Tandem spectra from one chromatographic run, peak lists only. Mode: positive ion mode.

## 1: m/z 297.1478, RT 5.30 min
peak_mz: [297.151, 269.153, 241.164, 239.136, 239.099, 227.104, 226.136, 223.150, 220.087, 220.043, 209.129, 209.095, 208.087, 207.079, 199.078, 196.028, 195.074, 187.113, 185.063, 171.106, 171.078, 156.058]
i: [100, 56, 4, 2, 2, 4, 4, 2, 2, 2, 3, 3, 2, 4, 6, 2, 2, 2, 2, 3, 15, 2]

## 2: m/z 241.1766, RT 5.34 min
peak_mz: [241.178, 213.981, 132.981, 74.903]
i: [100, 10, 10, 3]

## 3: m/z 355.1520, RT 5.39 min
peak_mz: [355.151, 347.392, 346.189, 315.141, 245.253, 245.225, 113.094]
i: [100, 10, 9, 9, 9, 12, 9]

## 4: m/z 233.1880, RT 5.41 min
peak_mz: [233.189, 217.159, 208.894, 203.144, 199.001, 191.991, 153.026, 151.111]
i: [100, 43, 23, 14, 21, 21, 4, 20]

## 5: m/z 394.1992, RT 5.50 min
peak_mz: [371.181, 363.310, 354.179, 353.172, 339.185, 309.179, 308.171, 307.155, 270.049, 241.797, 212.898, 157.120]
i: [16, 3, 3, 100, 3, 7, 2, 11, 3, 2, 2, 3]

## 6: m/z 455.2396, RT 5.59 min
peak_mz: [455.246, 437.335, 409.423, 399.261, 353.170, 291.186, 267.202, 256.000, 247.171, 233.149, 231.210, 217.192, 207.168, 203.190, 187.152, 159.115, 149.131, 143.083, 137.132, 109.102, 107.083, 95.082]
i: [100, 19, 10, 2, 11, 17, 10, 12, 14, 7, 12, 10, 9, 9, 35, 14, 15, 7, 24, 4, 14, 11]

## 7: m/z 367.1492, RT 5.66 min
peak_mz: [367.264, 367.184, 367.148]
i: [11, 4, 100]

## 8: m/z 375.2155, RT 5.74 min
peak_mz: [329.207, 329.166, 311.189, 301.178, 273.184, 269.158, 268.141, 267.146, 259.129, 257.159, 241.157, 241.129, 239.090, 231.143, 225.123, 213.051, 200.076, 199.078, 177.091, 169.104, 165.093, 109.098]
i: [49, 20, 29, 80, 45, 19, 27, 27, 28, 25, 24, 28, 38, 19, 13, 9, 24, 45, 100, 23, 22, 52]

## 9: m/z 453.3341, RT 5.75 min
peak_mz: [275.958, 255.211, 255.173, 245.183, 239.185, 227.174, 215.178, 203.175, 201.165, 199.146, 195.124, 192.183, 189.161, 187.143, 179.089, 177.160, 157.100, 147.144, 145.099, 133.100, 123.122, 109.100]
i: [30, 59, 82, 36, 51, 78, 42, 30, 80, 82, 85, 37, 58, 72, 82, 45, 100, 91, 71, 88, 58, 85]

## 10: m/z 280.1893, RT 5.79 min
peak_mz: [280.187, 224.129, 210.237, 210.151]
i: [100, 75, 4, 14]

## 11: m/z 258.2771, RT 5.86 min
peak_mz: [258.276, 240.266, 207.056]
i: [100, 16, 5]

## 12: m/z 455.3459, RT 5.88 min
peak_mz: [455.351, 437.341, 409.341, 408.324, 381.369, 353.307, 327.221, 301.220, 252.194, 235.162, 221.191, 215.181, 213.159, 203.144, 195.171, 189.159, 177.166, 161.137, 149.129, 139.113, 121.102, 107.083]
i: [75, 100, 19, 22, 22, 17, 18, 14, 15, 35, 25, 43, 14, 20, 15, 52, 14, 39, 20, 17, 27, 16]

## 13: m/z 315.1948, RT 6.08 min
peak_mz: [297.186, 273.147, 254.129, 245.153, 231.137, 229.078, 223.112, 217.121, 215.105, 213.086, 205.098, 198.070, 191.099, 175.073, 170.104, 169.099, 95.084]
i: [12, 100, 10, 14, 13, 4, 43, 12, 11, 14, 14, 22, 3, 10, 13, 15, 16]

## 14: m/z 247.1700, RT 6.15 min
peak_mz: [165.116, 153.186, 124.086]
i: [16, 14, 100]

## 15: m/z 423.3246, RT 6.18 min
peak_mz: [377.323, 297.111, 289.225, 253.186, 249.178, 229.189, 205.910, 203.175, 177.158, 149.128, 137.127]
i: [100, 18, 24, 22, 25, 21, 20, 24, 27, 28, 32]

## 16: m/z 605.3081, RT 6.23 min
peak_mz: [605.303, 344.293, 343.196, 342.168, 327.153, 285.108, 259.162]
i: [100, 26, 40, 24, 25, 5, 32]

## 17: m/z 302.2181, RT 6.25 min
peak_mz: [302.219, 270.189, 246.156, 234.158, 232.143, 231.137, 220.139, 219.138, 218.129, 217.123, 216.115, 206.123, 205.125, 199.107, 193.125, 191.103, 189.081, 186.098, 174.064, 163.073, 161.059, 148.050]
i: [100, 5, 18, 4, 59, 26, 53, 27, 7, 5, 6, 76, 35, 7, 6, 8, 7, 5, 4, 7, 5, 8]

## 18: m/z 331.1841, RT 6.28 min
peak_mz: [331.187, 303.200, 301.848, 298.150, 285.186, 270.212, 267.178, 266.993, 259.132, 257.120, 243.133, 239.140, 229.124, 225.130, 215.102, 197.100, 191.101, 189.087, 183.072, 165.066, 149.053, 113.076]
i: [54, 10, 6, 5, 100, 5, 28, 8, 6, 14, 15, 8, 15, 17, 42, 20, 5, 7, 6, 8, 6, 9]

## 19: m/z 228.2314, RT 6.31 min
peak_mz: [228.234, 215.099, 208.948, 207.820, 95.084, 82.993]
i: [100, 17, 5, 9, 19, 14]

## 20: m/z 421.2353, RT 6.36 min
peak_mz: [421.233, 357.201, 327.962, 318.130, 286.112, 273.001]
i: [100, 8, 12, 13, 24, 7]

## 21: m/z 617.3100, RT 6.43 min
peak_mz: [356.229, 355.198, 354.176, 285.113, 215.073]
i: [15, 5, 27, 100, 25]

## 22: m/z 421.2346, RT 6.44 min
peak_mz: [421.234, 375.248, 339.218, 285.110]
i: [100, 8, 9, 21]

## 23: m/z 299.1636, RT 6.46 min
peak_mz: [299.163, 290.735, 284.059, 281.148, 257.119, 256.102, 256.076, 254.159, 253.209, 253.183, 253.158, 235.242, 235.142, 216.174, 211.103, 183.080, 179.087, 169.105, 107.087]
i: [100, 11, 9, 5, 21, 7, 8, 7, 10, 7, 78, 8, 3, 11, 8, 35, 9, 14, 9]

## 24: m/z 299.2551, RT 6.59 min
peak_mz: [299.259, 283.145, 281.243, 263.238, 257.118, 255.911, 253.253, 253.155, 245.219, 241.158, 193.161, 171.885, 141.130, 111.122, 95.861, 95.084]
i: [100, 17, 51, 36, 24, 10, 13, 15, 20, 20, 59, 5, 45, 25, 18, 21]

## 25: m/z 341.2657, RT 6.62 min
peak_mz: [341.264, 338.699, 165.093, 135.110]
i: [100, 4, 28, 12]

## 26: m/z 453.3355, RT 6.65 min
peak_mz: [453.330, 435.314, 389.820, 325.207, 299.188, 273.180, 231.138, 230.238, 229.940, 229.840, 229.199, 201.166, 184.985, 173.133, 165.070, 135.112, 121.104]
i: [100, 23, 10, 19, 21, 42, 18, 5, 5, 6, 24, 20, 19, 29, 20, 11, 18]

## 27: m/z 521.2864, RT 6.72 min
peak_mz: [521.282, 481.075, 308.174, 307.169, 289.093, 175.145]
i: [100, 4, 14, 14, 14, 14]

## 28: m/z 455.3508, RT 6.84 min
peak_mz: [437.347, 411.376, 409.353, 285.185, 275.242, 261.187, 247.167, 245.147, 227.174, 221.186, 221.147, 212.153, 203.180, 201.162, 199.143, 191.177, 189.126, 187.149, 169.104, 163.142, 147.108, 133.104]
i: [30, 27, 100, 12, 17, 20, 38, 14, 12, 13, 14, 18, 37, 25, 13, 22, 12, 19, 14, 14, 13, 12]

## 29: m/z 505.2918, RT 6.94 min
peak_mz: [505.295, 492.946, 359.139, 354.168, 353.211, 353.172, 307.165, 192.073, 107.089]
i: [100, 2, 3, 8, 3, 98, 20, 16, 12]

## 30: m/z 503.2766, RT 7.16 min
peak_mz: [503.275, 456.482, 371.194, 355.685, 355.190, 353.167, 308.181, 307.169, 109.098]
i: [100, 2, 15, 2, 5, 39, 8, 19, 8]

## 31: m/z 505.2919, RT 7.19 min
peak_mz: [505.290, 499.300, 490.213, 428.761, 359.696, 353.172, 307.169]
i: [100, 5, 4, 5, 6, 21, 16]

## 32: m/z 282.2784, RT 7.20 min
peak_mz: [282.282, 265.259, 247.231, 240.272, 226.217, 172.088, 114.094, 93.069, 83.082]
i: [100, 6, 19, 14, 10, 14, 19, 15, 6]

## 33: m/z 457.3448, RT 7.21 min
peak_mz: [439.356, 429.267, 412.356, 411.365, 328.744, 315.265, 246.241, 231.207, 221.186, 207.800, 205.192, 203.184, 191.179, 188.074, 163.168, 163.147, 163.109, 161.130]
i: [19, 11, 10, 100, 10, 30, 16, 14, 17, 15, 13, 10, 16, 4, 16, 17, 11, 15]

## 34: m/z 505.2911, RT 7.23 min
peak_mz: [505.292, 450.247, 354.171, 353.176, 307.152, 283.164]
i: [100, 6, 4, 53, 7, 9]

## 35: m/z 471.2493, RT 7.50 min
peak_mz: [471.255, 336.164]
i: [100, 27]

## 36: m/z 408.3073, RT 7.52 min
peak_mz: [406.303, 362.305, 294.174, 267.185, 266.189, 266.168, 250.177, 236.162, 222.183, 221.174, 210.128, 206.148, 195.168, 194.111, 180.096, 178.116, 164.106, 136.073, 108.040, 95.088, 94.026, 81.017]
i: [7, 13, 4, 4, 15, 18, 100, 47, 5, 12, 5, 7, 3, 3, 4, 11, 10, 12, 9, 4, 10, 13]

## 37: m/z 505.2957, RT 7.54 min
peak_mz: [505.292, 501.376, 363.252, 353.210, 353.168, 352.885, 308.163, 307.169, 283.104]
i: [100, 4, 3, 16, 81, 8, 18, 12, 15]

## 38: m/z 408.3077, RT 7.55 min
peak_mz: [406.292, 362.304, 355.845, 266.173, 266.078, 250.177, 249.210, 248.160, 236.161, 222.178, 221.176, 220.160, 206.178, 206.148, 178.121, 166.119, 164.104, 150.090, 113.007, 108.042, 94.027, 81.017]
i: [17, 24, 5, 25, 5, 100, 5, 5, 42, 12, 21, 7, 4, 7, 12, 4, 23, 9, 6, 6, 11, 26]

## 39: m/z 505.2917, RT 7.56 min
peak_mz: [505.295, 499.317, 459.284, 444.034, 353.169, 308.165, 307.170, 137.125]
i: [100, 2, 27, 2, 11, 11, 9, 6]

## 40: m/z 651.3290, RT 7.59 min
peak_mz: [651.333, 367.143, 340.167]
i: [100, 14, 14]

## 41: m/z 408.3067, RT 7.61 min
peak_mz: [362.304, 311.190, 278.202, 266.171, 252.769, 250.180, 236.162, 222.186, 221.173, 220.168, 208.127, 194.117, 192.142, 178.122, 164.101, 160.122, 152.063, 150.094, 123.063, 122.059, 94.025, 81.019]
i: [21, 7, 12, 36, 6, 100, 41, 7, 29, 22, 7, 8, 9, 14, 18, 8, 17, 21, 5, 8, 21, 15]

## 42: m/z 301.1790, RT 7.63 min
peak_mz: [301.179, 278.122, 259.015, 245.147, 244.149, 231.135, 231.106, 229.129, 219.136, 205.124]
i: [100, 12, 15, 16, 15, 19, 73, 13, 21, 14]

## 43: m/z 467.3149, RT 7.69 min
peak_mz: [467.318, 422.852, 421.309, 420.668, 380.212, 354.115, 287.209, 267.165, 259.126]
i: [100, 23, 23, 19, 39, 59, 73, 41, 76]

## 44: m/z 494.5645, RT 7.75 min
peak_mz: [494.572, 477.323, 325.107, 186.991]
i: [100, 5, 9, 15]

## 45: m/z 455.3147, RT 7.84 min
peak_mz: [455.310, 413.269, 321.379, 319.187, 299.212, 291.124, 288.917, 279.154, 264.744, 261.143, 207.096, 195.102, 181.082, 165.050, 153.125, 150.135, 135.115, 107.083, 95.084, 93.069]
i: [100, 14, 7, 14, 19, 18, 8, 4, 15, 12, 21, 3, 50, 13, 96, 22, 52, 9, 17, 19]

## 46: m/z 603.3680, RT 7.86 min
peak_mz: [585.356, 528.770, 382.083, 285.172, 283.991, 283.301, 283.166, 268.143, 267.146]
i: [5, 7, 4, 8, 2, 2, 100, 10, 10]

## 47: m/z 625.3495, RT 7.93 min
peak_mz: [625.347, 619.465, 609.196, 607.346, 501.996, 486.720, 351.811, 343.199, 341.171, 323.162, 314.192, 313.182, 309.135]
i: [100, 1, 1, 7, 1, 1, 1, 2, 13, 6, 1, 5, 1]

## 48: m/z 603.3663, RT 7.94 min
peak_mz: [603.365, 331.182, 303.204, 301.172, 300.165, 299.154, 295.687, 284.175, 283.169, 253.129, 243.137, 242.125, 241.132, 240.115, 226.100, 221.097, 213.092, 185.058, 165.091, 100.131]
i: [43, 3, 3, 3, 4, 3, 2, 26, 100, 4, 3, 3, 5, 8, 3, 4, 2, 3, 4, 4]

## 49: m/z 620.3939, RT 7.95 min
peak_mz: [620.390, 603.364, 478.001, 319.188, 309.943, 287.220, 285.186, 284.173, 283.169, 269.154, 259.134, 228.118, 225.741, 217.113, 212.965, 207.110, 189.057, 187.043, 186.103, 185.071, 181.086, 179.073]
i: [4, 26, 4, 47, 6, 6, 12, 100, 9, 19, 11, 24, 3, 8, 8, 6, 5, 2, 8, 6, 17, 8]

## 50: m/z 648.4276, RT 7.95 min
peak_mz: [612.941, 604.695, 603.347, 585.371, 319.204, 284.212, 284.179, 259.130, 228.120, 181.088]
i: [11, 19, 12, 20, 47, 37, 20, 23, 100, 28]

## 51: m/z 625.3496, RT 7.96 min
peak_mz: [625.349, 622.744, 561.338, 448.321, 343.202, 342.173, 341.167, 291.134, 161.092, 140.969]
i: [100, 2, 5, 5, 5, 7, 18, 4, 1, 2]

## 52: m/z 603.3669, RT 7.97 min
peak_mz: [603.366, 433.122, 335.825, 286.149, 283.171, 259.136, 241.139, 108.965]
i: [18, 5, 6, 9, 100, 9, 3, 11]

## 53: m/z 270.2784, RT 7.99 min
peak_mz: [270.279, 229.228]
i: [100, 11]

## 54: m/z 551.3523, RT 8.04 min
peak_mz: [551.352, 357.197, 331.196, 305.173, 297.330, 167.071, 139.078]
i: [100, 11, 18, 13, 13, 14, 30]

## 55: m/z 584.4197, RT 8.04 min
peak_mz: [584.416, 514.418, 504.339, 438.314, 352.240, 313.174, 309.222, 284.175, 241.120, 233.152, 233.128, 228.107, 217.130, 191.184, 185.147, 181.120, 175.110, 171.116, 159.137, 135.110, 128.061, 108.058]
i: [87, 7, 100, 26, 24, 19, 9, 31, 22, 22, 34, 8, 15, 19, 41, 18, 29, 27, 32, 7, 40, 21]

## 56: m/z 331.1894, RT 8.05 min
peak_mz: [303.197, 285.183, 271.181, 269.181, 267.176, 257.197, 247.124, 239.145, 233.115, 230.066, 229.981, 225.125, 215.103, 207.128, 205.110, 201.086, 191.107, 189.090, 173.117, 165.070, 151.118, 131.046]
i: [60, 100, 9, 11, 37, 8, 13, 11, 10, 8, 8, 28, 24, 14, 11, 13, 19, 31, 10, 20, 10, 10]

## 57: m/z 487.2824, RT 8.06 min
peak_mz: [487.287, 395.228, 371.175, 356.683, 353.173, 309.185, 307.164, 190.858]
i: [38, 4, 7, 2, 100, 5, 18, 4]

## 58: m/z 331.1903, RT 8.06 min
peak_mz: [331.193, 303.201, 303.146, 285.184, 267.176, 263.130, 257.154, 257.115, 243.139, 241.130, 229.124, 225.128, 215.106, 215.076, 211.112, 209.089, 203.113, 197.129, 197.097, 169.097, 165.088, 157.103]
i: [86, 16, 8, 100, 29, 7, 14, 7, 33, 7, 8, 25, 26, 8, 7, 7, 11, 8, 27, 8, 7, 12]

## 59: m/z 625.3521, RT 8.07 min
peak_mz: [625.352, 341.174]
i: [100, 47]

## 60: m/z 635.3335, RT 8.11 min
peak_mz: [635.331, 310.202, 307.166, 305.139]
i: [100, 2, 47, 6]

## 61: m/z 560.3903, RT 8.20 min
peak_mz: [560.393, 545.425, 448.259, 371.250, 305.167]
i: [100, 4, 13, 19, 35]

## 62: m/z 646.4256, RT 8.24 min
peak_mz: [646.428, 586.421, 511.290, 474.280, 434.204, 416.740, 413.245, 281.151, 262.157, 244.131, 235.133, 234.143, 218.157]
i: [100, 9, 14, 5, 10, 8, 12, 14, 19, 12, 17, 5, 19]

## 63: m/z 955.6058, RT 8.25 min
peak_mz: [497.055, 493.268, 489.312, 354.183, 353.209, 353.171]
i: [9, 9, 7, 18, 18, 100]

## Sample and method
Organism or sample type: Rosmarinus officinalis
Acquired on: Maxis II qTOF
Study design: 3D molecular cartography of a rosemary plant, mapping metabolite distribution across plant zones and organs (leaf, stem, flower). Samples were taken from numbered zones of one plant, with solvent blanks included.
Material: stem
Setting: plant zone 1
Method: Maxis II qTOF
Study: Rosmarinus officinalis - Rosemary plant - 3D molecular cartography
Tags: Rosmary, 3d molecular cartography
